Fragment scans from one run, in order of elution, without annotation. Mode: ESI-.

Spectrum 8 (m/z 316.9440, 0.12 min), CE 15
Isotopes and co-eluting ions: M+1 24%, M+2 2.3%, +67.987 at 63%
112.9840 (0.294); 115.1082 (0.804); 136.9367 (0.431); 136.9491 (0.451); 206.8702 (0.726)
208.8626 (0.426); 208.8709 (0.280); 209.8749 (0.314); 210.8661 (0.451); 226.8762 (0.294)
226.8894 (0.294); 227.8755 (0.314); 228.8902 (1.000); 249.1102 (0.412); 270.8919 (0.745)
272.8179 (0.706); 272.8829 (0.627); 280.7929 (0.686)

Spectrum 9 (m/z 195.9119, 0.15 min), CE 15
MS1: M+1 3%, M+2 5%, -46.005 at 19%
131.8956 (1.000); 136.9487 (0.404)

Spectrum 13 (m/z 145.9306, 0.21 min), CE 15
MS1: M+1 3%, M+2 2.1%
118.9640 (1.000)

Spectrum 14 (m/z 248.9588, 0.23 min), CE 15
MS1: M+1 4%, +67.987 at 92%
112.9847 (0.802); 140.9267 (0.846); 184.8736 (1.000)

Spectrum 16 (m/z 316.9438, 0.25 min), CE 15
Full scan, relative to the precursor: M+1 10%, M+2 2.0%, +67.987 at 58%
83.9295 (0.914); 116.9301 (0.457); 146.9597 (0.771); 155.8287 (0.514); 155.9441 (1.000)
162.0410 (0.428); 210.8811 (0.829); 226.8744 (0.600); 227.8819 (0.771); 228.8904 (0.657)
229.0095 (0.628); 237.8799 (0.886); 240.7681 (0.686); 256.0642 (0.771); 258.8993 (0.571)
295.7340 (0.457); 299.0847 (0.457); 302.9868 (0.771)

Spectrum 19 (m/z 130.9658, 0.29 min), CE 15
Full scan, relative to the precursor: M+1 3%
61.0729 (1.000)

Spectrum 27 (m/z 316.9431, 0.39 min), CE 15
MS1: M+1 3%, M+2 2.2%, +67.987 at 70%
113.9893 (0.239); 180.9122 (0.182); 180.9173 (0.410); 199.9132 (0.310); 208.8617 (0.159)
208.8679 (0.644); 227.8819 (0.253); 228.8924 (1.000); 253.0493 (0.366)

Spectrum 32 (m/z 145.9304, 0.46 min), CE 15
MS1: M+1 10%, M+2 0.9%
145.8925 (1.000)

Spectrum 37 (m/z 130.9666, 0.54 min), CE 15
51.1926 (0.882); 92.3426 (1.000)

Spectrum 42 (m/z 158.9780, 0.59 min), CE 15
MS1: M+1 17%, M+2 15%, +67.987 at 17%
71.0011 (0.536); 88.9905 (0.814); 114.9920 (0.536); 116.9862 (1.000)

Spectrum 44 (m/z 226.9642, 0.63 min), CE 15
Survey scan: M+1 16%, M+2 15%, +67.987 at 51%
70.9974 (0.284); 71.9772 (0.177); 93.9319 (0.226); 104.8775 (0.158); 111.0142 (0.181)
114.9874 (0.376); 114.9920 (0.154); 116.9882 (0.304); 122.8899 (0.256); 133.9512 (0.162)
136.9135 (0.153); 136.9225 (1.000); 137.9289 (0.178); 158.9774 (0.259); 161.0944 (0.168)
167.0883 (0.152); 180.9114 (0.336); 190.8855 (0.155)

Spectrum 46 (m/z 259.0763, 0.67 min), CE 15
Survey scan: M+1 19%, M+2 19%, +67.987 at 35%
78.9601 (0.600); 96.9599 (0.880); 113.0335 (0.388); 118.9425 (1.000); 121.1098 (0.170)
136.9178 (0.450); 138.9193 (0.160); 141.9960 (0.290); 144.8662 (0.250); 149.9830 (0.250)
159.0310 (0.220); 176.9006 (0.150); 178.1234 (0.290); 186.9301 (0.440)

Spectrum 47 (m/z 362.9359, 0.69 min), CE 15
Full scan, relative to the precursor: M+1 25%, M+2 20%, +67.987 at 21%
92.9269 (0.670); 92.9330 (0.180); 94.9247 (1.000); 94.9801 (0.228); 124.9902 (0.383)
130.1607 (0.188); 135.0300 (0.204); 145.1008 (0.375); 150.8856 (0.253); 165.0369 (0.196)
168.0776 (0.245); 176.9087 (0.367); 198.9366 (0.294); 234.8623 (0.669); 236.8644 (0.228)
250.8443 (0.237); 260.8803 (0.856); 261.2107 (0.188)

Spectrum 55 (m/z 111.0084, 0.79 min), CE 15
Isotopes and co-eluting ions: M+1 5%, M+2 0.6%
58.7898 (1.000); 111.0097 (0.719)

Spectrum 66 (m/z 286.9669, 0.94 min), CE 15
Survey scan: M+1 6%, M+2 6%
96.0201 (0.067); 96.9598 (0.047); 124.0151 (0.186); 167.0202 (1.000); 168.0219 (0.067)

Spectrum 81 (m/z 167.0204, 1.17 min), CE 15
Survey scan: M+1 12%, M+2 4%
63.9318 (0.375); 68.0136 (0.496); 96.0192 (0.303); 121.0279 (0.286); 123.0426 (0.946)
124.0407 (0.286); 167.0193 (1.000)

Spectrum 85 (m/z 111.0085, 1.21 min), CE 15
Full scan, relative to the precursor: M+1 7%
85.4718 (1.000)

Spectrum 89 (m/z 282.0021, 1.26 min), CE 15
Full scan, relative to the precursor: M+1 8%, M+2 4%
72.0094 (0.061); 79.9566 (0.056); 96.0114 (0.034); 102.9463 (0.043); 107.0496 (0.200)
112.0019 (0.052); 114.9379 (0.030); 119.0497 (0.047); 134.0604 (0.065); 135.0435 (0.030)
140.0049 (0.034); 154.0270 (0.027); 156.9935 (0.029); 187.0053 (0.225); 202.0476 (0.522)
203.0522 (0.041); 228.9881 (0.043); 282.0022 (1.000)

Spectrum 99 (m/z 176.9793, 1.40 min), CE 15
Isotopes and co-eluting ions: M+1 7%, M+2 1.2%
50.0310 (0.210); 67.0195 (0.370); 89.0008 (0.238); 105.1084 (0.150); 110.0326 (0.145)
110.0360 (0.283); 118.9414 (0.260); 123.0061 (1.000); 123.0998 (0.150); 132.9890 (0.160)
134.9213 (0.150); 138.0310 (0.360); 149.0595 (0.410); 166.0123 (0.734); 166.0175 (0.118)
172.9992 (0.150)

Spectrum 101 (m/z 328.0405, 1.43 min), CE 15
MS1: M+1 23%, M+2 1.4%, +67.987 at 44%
65.0146 (0.082); 79.9559 (0.069); 96.9580 (0.092); 107.0370 (0.271); 134.0463 (1.000)
135.0478 (0.064); 146.0204 (0.048); 159.0750 (0.042); 181.0307 (0.061); 188.8510 (0.045)
189.9027 (0.047); 192.7705 (0.053); 192.9909 (0.063); 199.9008 (0.058); 209.0520 (0.071)
268.1376 (0.055); 311.9102 (0.074); 328.0418 (0.156)

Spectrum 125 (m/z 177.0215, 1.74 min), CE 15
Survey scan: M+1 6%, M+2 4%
63.9633 (0.723); 96.0193 (0.450); 101.0037 (1.000); 110.0335 (0.525); 122.0345 (0.400)
135.0331 (0.600); 138.0327 (0.600); 148.0374 (0.750); 166.0694 (0.375)

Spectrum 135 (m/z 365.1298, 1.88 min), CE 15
109.0295 (0.647); 119.0508 (0.192); 141.0236 (0.195); 149.0595 (0.157); 160.0403 (1.000)
161.0450 (0.215); 162.0184 (0.349); 188.9854 (0.970); 189.0690 (0.173); 189.9913 (0.197)
193.0135 (0.147); 197.0396 (0.189); 205.0943 (0.260); 285.0624 (0.160); 287.0687 (0.154)
289.0736 (0.160); 331.0893 (0.397); 361.1653 (0.157)

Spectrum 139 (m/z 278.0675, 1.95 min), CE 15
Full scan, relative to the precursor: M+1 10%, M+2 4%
79.9573 (0.086); 106.9811 (0.093); 123.0084 (0.061); 124.0074 (0.479); 125.0050 (0.019)
126.0016 (0.029); 135.0462 (0.023); 153.0554 (0.018); 166.9989 (0.102); 169.0148 (0.015)
182.0224 (0.093); 183.0241 (0.015); 197.0453 (0.086); 214.9975 (0.015); 234.0815 (0.019)
260.0585 (0.078); 261.0593 (0.022); 278.0675 (1.000)

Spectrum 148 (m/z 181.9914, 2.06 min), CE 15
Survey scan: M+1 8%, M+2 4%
105.9605 (0.020); 181.9910 (1.000)

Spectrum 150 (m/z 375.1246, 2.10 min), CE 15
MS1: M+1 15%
71.0133 (0.034); 79.9572 (0.063); 96.9590 (0.037); 113.0244 (0.128); 123.0450 (0.799)
148.0377 (0.043); 154.0639 (0.034); 188.9905 (0.045); 199.0930 (0.034); 202.1148 (0.034)
203.0009 (1.000); 227.9954 (0.066); 257.0663 (0.043); 299.0656 (0.058); 299.0738 (0.066)
313.1236 (0.032); 375.1252 (0.045)

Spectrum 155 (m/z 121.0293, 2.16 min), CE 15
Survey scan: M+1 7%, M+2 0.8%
95.0729 (1.000); 99.9460 (1.000); 106.5402 (1.000)

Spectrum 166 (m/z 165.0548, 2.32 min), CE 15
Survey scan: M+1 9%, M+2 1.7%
133.3087 (1.000)

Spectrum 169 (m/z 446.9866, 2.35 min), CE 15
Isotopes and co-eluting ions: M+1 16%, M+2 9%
79.9575 (0.035); 80.9652 (0.049); 132.0455 (0.058); 212.0008 (1.000); 213.0034 (0.105)
213.9975 (0.041); 446.9856 (0.035)

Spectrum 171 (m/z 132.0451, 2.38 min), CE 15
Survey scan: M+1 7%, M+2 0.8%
84.1739 (0.589); 132.0458 (1.000)

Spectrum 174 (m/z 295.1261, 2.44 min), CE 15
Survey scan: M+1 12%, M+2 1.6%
66.0347 (0.035); 94.0294 (0.534); 124.0396 (0.326); 128.0711 (0.043); 223.1069 (0.104)
253.1165 (1.000); 254.1192 (0.143); 295.1260 (0.417)

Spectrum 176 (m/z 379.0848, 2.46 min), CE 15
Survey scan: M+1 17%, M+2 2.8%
113.0233 (0.143); 132.0468 (0.225); 134.0618 (0.464); 137.0631 (0.264); 165.0549 (0.149)
178.0500 (0.619); 187.0693 (0.214); 201.1099 (0.118); 203.1268 (1.000); 220.0785 (0.131)
221.0753 (0.119); 221.0818 (0.163); 261.0735 (0.172); 294.9763 (0.127); 303.0781 (0.137)
303.0871 (0.184); 316.1672 (0.124); 379.0811 (0.133)

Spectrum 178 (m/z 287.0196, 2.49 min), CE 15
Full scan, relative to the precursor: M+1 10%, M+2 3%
122.0368 (0.098); 135.0440 (0.030); 161.0598 (0.036); 163.0754 (0.755); 164.0784 (0.072)
207.0643 (1.000); 208.0681 (0.108); 209.0808 (0.046); 287.0190 (0.115)

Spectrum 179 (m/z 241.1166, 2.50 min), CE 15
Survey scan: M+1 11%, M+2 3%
118.0293 (0.101); 134.0605 (0.096); 145.0603 (0.039); 147.0319 (0.419); 162.0549 (1.000)
163.0579 (0.098)

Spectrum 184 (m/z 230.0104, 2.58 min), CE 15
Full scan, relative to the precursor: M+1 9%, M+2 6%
81.0324 (0.056); 97.0649 (0.054); 98.9566 (0.044); 106.0420 (0.046); 108.0214 (0.535)
108.0446 (0.093); 108.0534 (0.090); 109.0291 (0.122); 122.0624 (0.046); 123.0435 (0.052)
149.0618 (0.079); 150.0548 (0.327); 151.0399 (1.000); 151.0567 (0.140); 152.0403 (0.145)
153.0555 (0.093); 182.2093 (0.099); 194.1055 (0.050)

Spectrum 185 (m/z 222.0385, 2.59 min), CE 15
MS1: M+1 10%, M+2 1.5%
96.0455 (0.169); 107.0487 (0.214); 109.0503 (0.214); 119.0496 (0.259); 131.0370 (1.000)
141.0165 (0.202); 141.0441 (0.573); 146.0577 (0.708); 146.0622 (0.888); 149.9241 (0.236)
151.0370 (0.348); 163.0415 (0.169); 169.0396 (0.427); 179.0157 (0.247); 189.0885 (0.169)
220.0862 (0.180)

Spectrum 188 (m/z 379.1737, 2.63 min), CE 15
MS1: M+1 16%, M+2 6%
96.9599 (0.018); 333.1358 (0.006); 361.1639 (0.042); 362.1666 (0.013); 379.1739 (1.000)

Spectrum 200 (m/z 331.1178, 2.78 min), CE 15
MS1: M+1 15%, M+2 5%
79.9580 (0.010); 95.9518 (0.009); 96.9603 (0.048); 163.1430 (0.007); 177.1269 (0.020)
181.0145 (0.012); 205.0867 (0.008); 223.0639 (0.010); 285.0744 (0.007); 285.0804 (0.009)
289.0698 (0.007); 301.0706 (0.152); 302.0669 (0.007); 302.0768 (0.020); 303.0635 (0.009)
313.1007 (0.009); 313.1078 (0.007); 331.1175 (1.000)

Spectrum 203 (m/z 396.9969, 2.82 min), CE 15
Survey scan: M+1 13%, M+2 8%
79.9573 (0.038); 107.0499 (0.344); 187.0059 (1.000); 188.0094 (0.084); 189.0020 (0.039)

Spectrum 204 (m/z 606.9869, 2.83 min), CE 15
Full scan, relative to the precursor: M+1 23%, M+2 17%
79.9568 (0.033); 107.0501 (0.144); 187.0055 (1.000); 188.0094 (0.053); 396.9973 (0.220)

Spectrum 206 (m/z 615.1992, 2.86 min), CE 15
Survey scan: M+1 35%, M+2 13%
107.0499 (0.133); 187.0057 (1.000); 188.0090 (0.070); 189.0033 (0.046); 377.0796 (0.031)

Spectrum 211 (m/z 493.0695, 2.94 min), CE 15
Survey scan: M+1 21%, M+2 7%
113.0244 (0.058); 187.0052 (0.031); 319.1877 (1.000); 320.1901 (0.145)

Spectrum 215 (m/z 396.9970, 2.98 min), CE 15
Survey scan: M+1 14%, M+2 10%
107.0496 (0.301); 113.0240 (0.047); 121.0286 (0.035); 138.0279 (0.035); 149.0557 (0.035)
149.0605 (0.050); 155.1213 (0.033); 163.0780 (0.076); 163.1104 (0.046); 170.0811 (0.030)
187.0058 (1.000); 188.0079 (0.112); 203.1074 (0.050); 286.9932 (0.036); 328.1185 (0.054)

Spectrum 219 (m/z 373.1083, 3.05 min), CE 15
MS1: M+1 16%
96.9601 (0.345); 109.0678 (0.240); 125.0612 (0.196); 128.0336 (0.266); 137.0968 (0.845)
145.0602 (0.284); 153.0920 (0.710); 176.1089 (0.210); 193.0332 (0.301); 199.0950 (1.000)
199.1299 (0.249); 245.0971 (0.266); 258.0274 (0.236); 280.0548 (0.362); 292.1523 (0.829)
293.0999 (0.349); 293.1570 (0.406); 297.9355 (0.192)

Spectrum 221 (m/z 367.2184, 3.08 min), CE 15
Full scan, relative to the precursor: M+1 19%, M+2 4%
146.0375 (0.034); 159.0440 (0.134); 161.0611 (0.042); 187.0393 (0.051); 208.0958 (0.030)
288.1209 (1.000); 289.1243 (0.164)

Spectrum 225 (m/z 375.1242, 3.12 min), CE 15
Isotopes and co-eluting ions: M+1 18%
71.0137 (0.057); 85.0290 (0.466); 96.0184 (0.061); 113.0235 (0.325); 131.0326 (0.054)
137.0965 (0.553); 155.1066 (0.307); 157.1235 (0.062); 185.1151 (0.178); 185.1192 (0.133)
193.0349 (0.082); 199.0968 (1.000); 199.1308 (0.065); 200.0950 (0.090); 203.1283 (0.246)
221.0785 (0.096); 307.1373 (0.098); 361.1432 (0.072)

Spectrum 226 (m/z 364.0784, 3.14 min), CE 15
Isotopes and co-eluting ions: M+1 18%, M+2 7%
97.0641 (0.409); 159.0444 (0.619); 166.8687 (0.333); 185.0244 (0.409); 204.0306 (0.409)
207.0120 (0.514); 227.1268 (0.552); 270.0098 (0.362); 273.1808 (0.333); 278.0431 (0.343)
285.1270 (0.476); 287.0871 (0.438); 288.1191 (0.746); 288.1268 (0.340); 318.0689 (0.343)
319.1373 (0.467); 321.2048 (0.726); 364.0770 (1.000)

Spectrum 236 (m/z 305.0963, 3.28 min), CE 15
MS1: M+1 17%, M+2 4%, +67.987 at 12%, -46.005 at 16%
96.9602 (0.818); 113.0218 (0.803); 124.0074 (1.000); 124.0501 (0.530); 130.9649 (0.591)
131.0360 (0.833); 132.0483 (0.530); 135.0469 (0.849); 183.0827 (0.530); 193.1275 (0.638)
194.0810 (0.530); 195.9541 (0.742); 210.9734 (0.939); 214.0591 (0.666); 223.2457 (0.758)
224.0966 (0.697); 227.0344 (0.985); 245.1116 (0.591)

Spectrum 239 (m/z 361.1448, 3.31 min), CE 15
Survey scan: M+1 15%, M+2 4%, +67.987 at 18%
72.9903 (0.034); 85.0295 (0.193); 95.0129 (0.043); 111.0073 (0.044); 113.0239 (0.083)
125.0970 (0.068); 139.1114 (0.049); 145.0625 (0.054); 149.0637 (0.032); 164.8614 (0.036)
181.0970 (0.035); 185.1172 (1.000); 187.1354 (0.042); 189.0552 (0.036); 210.1343 (0.037)
250.0125 (0.037); 295.0086 (0.033); 361.1444 (0.067)

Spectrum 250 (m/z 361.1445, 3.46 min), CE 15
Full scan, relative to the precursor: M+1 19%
85.0287 (0.333); 87.0113 (0.166); 95.0163 (0.112); 113.0197 (0.071); 113.0238 (0.154)
117.0190 (0.064); 125.9600 (0.063); 129.0173 (0.146); 139.1121 (0.321); 153.0910 (0.097)
165.0904 (0.070); 167.1042 (0.092); 167.1099 (0.084); 185.1163 (1.000); 186.1207 (0.200)
187.1356 (0.089); 245.1222 (0.081); 361.1451 (0.777)

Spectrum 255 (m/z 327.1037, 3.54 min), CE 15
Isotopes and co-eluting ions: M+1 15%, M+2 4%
108.0459 (0.590); 122.0349 (0.590); 127.0514 (0.470); 142.0504 (0.770); 146.0353 (0.520)
150.0534 (0.910); 184.0431 (1.000); 192.0233 (0.560); 195.1119 (0.860); 205.0507 (0.500)
209.0408 (0.670); 233.0437 (0.780); 239.0528 (0.450); 239.1018 (0.561); 241.1090 (0.590)
241.1198 (0.660); 268.1045 (0.570); 283.1387 (0.550)

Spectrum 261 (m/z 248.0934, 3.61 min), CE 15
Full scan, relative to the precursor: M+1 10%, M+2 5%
80.0515 (0.388); 97.0650 (0.478); 98.9566 (0.343); 101.0632 (0.358); 114.0559 (0.388)
127.0761 (0.388); 129.0892 (0.597); 137.0585 (0.746); 137.0975 (0.597); 139.1130 (0.313)
140.9944 (0.403); 151.0399 (0.672); 159.0431 (1.000); 163.0750 (0.540); 186.0307 (0.597)
205.0832 (0.388); 241.0083 (0.418); 248.0951 (0.373)

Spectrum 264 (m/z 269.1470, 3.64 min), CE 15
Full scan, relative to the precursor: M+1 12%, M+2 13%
85.0630 (0.073); 127.0510 (0.086); 128.0325 (0.165); 133.0273 (0.144); 134.0298 (0.106)
134.0347 (0.428); 137.0223 (0.070); 140.1092 (0.187); 142.9669 (0.128); 149.0579 (0.073)
155.1270 (0.076); 164.9880 (0.125); 191.0743 (0.070); 192.0698 (0.080); 193.0487 (1.000)
201.1121 (0.122); 207.9981 (0.202); 251.1622 (0.107)

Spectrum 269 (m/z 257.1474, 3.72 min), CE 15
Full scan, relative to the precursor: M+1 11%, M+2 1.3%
116.0713 (0.128); 127.0526 (0.675); 128.1073 (0.750); 133.0658 (0.302); 137.0569 (0.233)
139.1132 (0.157); 142.0680 (0.239); 145.0603 (0.332); 150.9057 (0.134); 157.0306 (0.221)
161.1188 (0.547); 177.0543 (0.302); 179.0704 (0.221); 195.1478 (1.000); 213.0173 (0.215)
213.1640 (0.151); 236.9229 (0.175); 240.1268 (0.215)

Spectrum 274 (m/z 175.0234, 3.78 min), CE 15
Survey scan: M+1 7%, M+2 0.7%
130.9646 (0.681); 138.9345 (0.298); 145.0311 (0.319); 160.0551 (1.000); 164.0345 (0.894)

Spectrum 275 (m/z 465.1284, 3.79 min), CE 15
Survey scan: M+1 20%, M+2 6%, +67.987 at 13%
85.0294 (0.379); 95.0099 (0.041); 95.0158 (0.041); 113.0237 (1.000); 114.0275 (0.061)
133.0156 (0.107); 175.0229 (0.202); 177.1273 (0.492); 221.1151 (0.060); 225.0521 (0.038)
242.0617 (0.055); 243.0970 (0.096); 289.1013 (0.256); 290.1054 (0.083); 378.1427 (0.047)
397.1410 (0.238); 398.1496 (0.054); 465.1263 (0.063)

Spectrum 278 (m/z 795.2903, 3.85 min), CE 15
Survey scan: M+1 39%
85.0295 (0.104); 113.0241 (0.328); 175.0236 (0.253); 177.1274 (0.060); 397.1436 (1.000)
398.1463 (0.191)

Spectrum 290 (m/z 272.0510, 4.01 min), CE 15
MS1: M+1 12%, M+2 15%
103.0566 (0.045); 121.0291 (0.070); 125.8912 (0.033); 134.0348 (0.056); 135.0455 (0.131)
136.0553 (0.032); 137.0585 (0.044); 149.0221 (0.046); 160.0753 (0.125); 178.0618 (0.617)
179.0610 (0.045); 179.0667 (0.032); 191.0696 (0.089); 192.0337 (0.035); 192.0640 (0.033)
193.0853 (1.000); 194.0898 (0.125); 196.1049 (0.035)

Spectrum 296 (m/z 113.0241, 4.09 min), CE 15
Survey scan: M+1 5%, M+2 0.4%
50.4920 (0.696); 99.9259 (1.000)

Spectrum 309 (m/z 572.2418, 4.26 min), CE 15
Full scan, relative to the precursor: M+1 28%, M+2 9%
96.9597 (0.119); 301.0604 (0.007); 301.0668 (0.008); 315.0792 (0.010); 316.0892 (0.010)
328.0894 (0.006); 357.1205 (0.005); 507.1323 (0.006); 507.1413 (0.005); 525.2209 (0.005)
529.1171 (0.008); 572.2414 (1.000)

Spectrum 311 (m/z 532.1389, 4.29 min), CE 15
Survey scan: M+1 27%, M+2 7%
175.0224 (0.033); 192.9392 (0.031); 271.0938 (0.036); 276.1569 (0.827); 277.1585 (0.101)
348.0275 (0.032); 356.1116 (1.000); 357.1131 (0.225); 358.1069 (0.118); 358.1254 (0.038)
452.1864 (0.156); 532.1359 (0.080)

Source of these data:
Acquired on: Waters SYNAPT G2-S
